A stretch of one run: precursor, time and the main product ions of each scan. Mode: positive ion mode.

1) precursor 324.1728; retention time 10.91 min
# MZ	RelativeIntensity
83.049	685
147.080	51
149.096	999
150.099	115
191.070	74
201.127	44
209.082	44
247.132	385
248.136	62

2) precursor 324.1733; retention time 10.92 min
# MZ	RelativeIntensity
83.049	822
84.052	51
149.096	999
150.099	105
191.070	64
247.132	415
248.136	75

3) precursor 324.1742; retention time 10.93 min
# MZ	RelativeIntensity
83.049	999
84.053	59
149.096	779
150.099	76
191.070	50
209.080	42
247.131	386
248.138	47

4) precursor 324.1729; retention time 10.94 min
# MZ	RelativeIntensity
83.049	999
84.053	52
149.096	487
150.099	43
247.132	208

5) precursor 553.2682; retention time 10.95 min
# MZ	RelativeIntensity
83.050	270
149.096	196
191.067	46
247.133	999
248.138	217

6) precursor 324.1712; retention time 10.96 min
# MZ	RelativeIntensity
83.049	999
84.052	46
149.096	261
247.133	119

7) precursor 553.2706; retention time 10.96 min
# MZ	RelativeIntensity
83.050	360
149.096	152
229.148	44
247.132	999
248.132	106

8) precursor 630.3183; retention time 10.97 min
# MZ	RelativeIntensity
83.049	999
84.052	61
247.133	806
248.135	138
307.153	159
324.179	99

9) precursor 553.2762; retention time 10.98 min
# MZ	RelativeIntensity
83.048	409
149.094	67
247.132	999
248.136	166
307.150	48

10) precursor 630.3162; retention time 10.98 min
# MZ	RelativeIntensity
83.049	999
84.052	68
247.132	774
248.136	132
307.153	167
324.178	81

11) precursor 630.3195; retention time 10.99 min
# MZ	RelativeIntensity
83.049	999
84.052	55
247.132	714
248.136	113
307.156	122
324.183	85

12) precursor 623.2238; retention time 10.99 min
# MZ	RelativeIntensity
83.049	140
149.092	109
175.042	78
207.066	999
208.065	134
318.193	69
383.102	112
384.092	47
408.127	65
587.142	48

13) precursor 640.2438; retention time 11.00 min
# MZ	RelativeIntensity
83.050	999
149.095	62
207.067	828
208.074	120
247.131	82
259.083	82
261.106	64
334.119	67
361.087	65
364.076	70
383.092	90
399.161	131
400.156	69
419.089	73
421.084	215
422.085	106
423.100	115
458.358	63

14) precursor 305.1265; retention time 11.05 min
# MZ	RelativeIntensity
83.049	999
107.086	45
117.069	52
119.086	59
135.081	53
145.064	54
147.080	50
149.096	941
159.081	78
163.075	44
191.069	51
201.128	45
247.134	196

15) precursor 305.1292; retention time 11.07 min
# MZ	RelativeIntensity
83.049	917
91.053	49
93.069	44
105.070	53
111.045	42
117.069	42
119.086	58
121.064	55
121.104	44
131.086	61
135.083	51
145.064	53
147.078	57
149.095	999
163.110	52
191.069	47
209.080	49
247.130	214

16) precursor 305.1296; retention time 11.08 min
# MZ	RelativeIntensity
83.049	853
93.069	44
105.074	49
107.087	44
121.065	55
131.084	41
145.065	54
147.078	74
149.058	55
149.096	999
150.099	46
201.124	52
247.133	192

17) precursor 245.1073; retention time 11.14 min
# MZ	RelativeIntensity
79.054	118
81.066	68
83.049	999
91.055	102
93.071	96
105.070	86
107.082	66
109.063	87
121.064	77
131.083	56
143.080	79
145.065	73
149.055	90
149.095	666
153.068	55
156.095	60
159.077	66
168.094	103

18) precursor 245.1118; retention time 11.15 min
# MZ	RelativeIntensity
79.054	110
83.049	999
84.051	52
91.055	70
93.070	68
105.068	90
107.087	56
109.063	47
117.070	42
119.084	115
129.067	64
145.068	50
149.057	48
149.096	432
150.113	43
155.085	42
183.118	64

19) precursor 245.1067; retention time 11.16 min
# MZ	RelativeIntensity
79.054	117
83.050	999
91.054	137
93.070	90
95.050	68
105.068	92
107.086	50
109.065	54
116.061	53
117.067	75
119.088	59
121.064	94
121.098	55
129.071	92
145.067	83
147.079	69
149.095	616
183.116	65

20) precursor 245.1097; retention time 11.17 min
# MZ	RelativeIntensity
67.054	61
79.058	103
83.049	999
91.055	68
93.071	80
105.068	63
107.086	89
117.069	117
121.066	69
128.062	70
129.068	68
131.084	73
135.077	64
143.083	90
149.096	572
159.081	64
168.106	62
183.114	62

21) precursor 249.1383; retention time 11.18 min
# MZ	RelativeIntensity
79.053	71
83.050	999
84.054	159
91.055	62
93.069	67
99.047	103
105.070	268
107.080	122
109.107	62
117.070	67
121.060	87
121.100	85
129.066	82
131.087	69
143.081	85
149.096	571
150.097	102
247.122	65

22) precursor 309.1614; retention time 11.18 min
# MZ	RelativeIntensity
79.052	48
83.049	999
84.052	126
105.071	100
119.083	55
121.099	45
147.080	76
149.095	739
150.099	248
151.076	108
163.073	49
163.107	63
165.088	74
169.101	51
193.081	57
209.082	49
211.101	55
247.133	154

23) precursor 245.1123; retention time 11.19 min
# MZ	RelativeIntensity
77.040	53
83.049	999
91.054	125
93.070	98
105.069	112
107.085	94
117.070	61
119.087	61
121.065	84
129.068	72
131.082	61
132.096	59
133.069	70
141.071	87
145.065	53
149.058	67
149.097	488
157.101	55

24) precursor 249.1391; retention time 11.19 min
# MZ	RelativeIntensity
67.052	58
77.039	57
79.053	46
83.048	999
84.054	55
93.071	117
95.086	47
105.070	254
107.086	48
109.066	40
117.070	43
119.086	74
121.061	46
133.071	42
143.083	48
149.094	264
150.099	43
151.074	161

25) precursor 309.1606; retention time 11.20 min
# MZ	RelativeIntensity
79.054	51
83.048	999
84.053	98
93.069	54
95.086	45
105.070	174
107.087	113
119.087	50
147.081	61
149.094	321
151.075	285
165.089	43
247.132	43
249.150	69

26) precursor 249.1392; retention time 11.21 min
# MZ	RelativeIntensity
79.053	87
81.068	73
83.049	999
84.055	41
91.055	88
93.070	61
95.085	53
105.069	262
107.086	69
119.085	51
133.066	116
149.094	91
151.073	115

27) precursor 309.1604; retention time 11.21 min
# MZ	RelativeIntensity
79.053	49
83.049	999
84.052	63
93.069	48
105.069	138
107.086	67
119.084	54
133.063	62
149.096	109
151.075	357
152.075	41
249.147	116

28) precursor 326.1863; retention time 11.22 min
# MZ	RelativeIntensity
83.049	999
84.054	45
93.069	40
105.071	68
107.086	42
119.087	47
147.079	48
149.095	51
151.075	361
165.091	67
193.083	79
211.096	47
249.147	373
250.155	41

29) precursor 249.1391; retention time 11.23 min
# MZ	RelativeIntensity
79.055	94
83.049	999
84.051	49
91.054	99
93.070	56
95.084	80
105.070	419
107.087	59
133.064	128
151.075	224

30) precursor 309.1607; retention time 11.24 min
# MZ	RelativeIntensity
83.049	999
84.053	42
105.070	160
107.085	59
119.085	40
133.065	68
151.075	456
152.078	42
249.148	103

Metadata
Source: Eremophila campanulata
MS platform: micrOTOF-Q II
Study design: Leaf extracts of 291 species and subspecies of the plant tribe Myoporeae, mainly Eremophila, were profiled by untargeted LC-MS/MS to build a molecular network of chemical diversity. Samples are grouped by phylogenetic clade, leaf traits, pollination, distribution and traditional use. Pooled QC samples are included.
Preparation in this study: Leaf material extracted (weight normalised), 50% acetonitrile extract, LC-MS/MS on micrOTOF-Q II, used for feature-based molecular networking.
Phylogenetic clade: h10
Setting: eremean
Material: leaf extract
Title: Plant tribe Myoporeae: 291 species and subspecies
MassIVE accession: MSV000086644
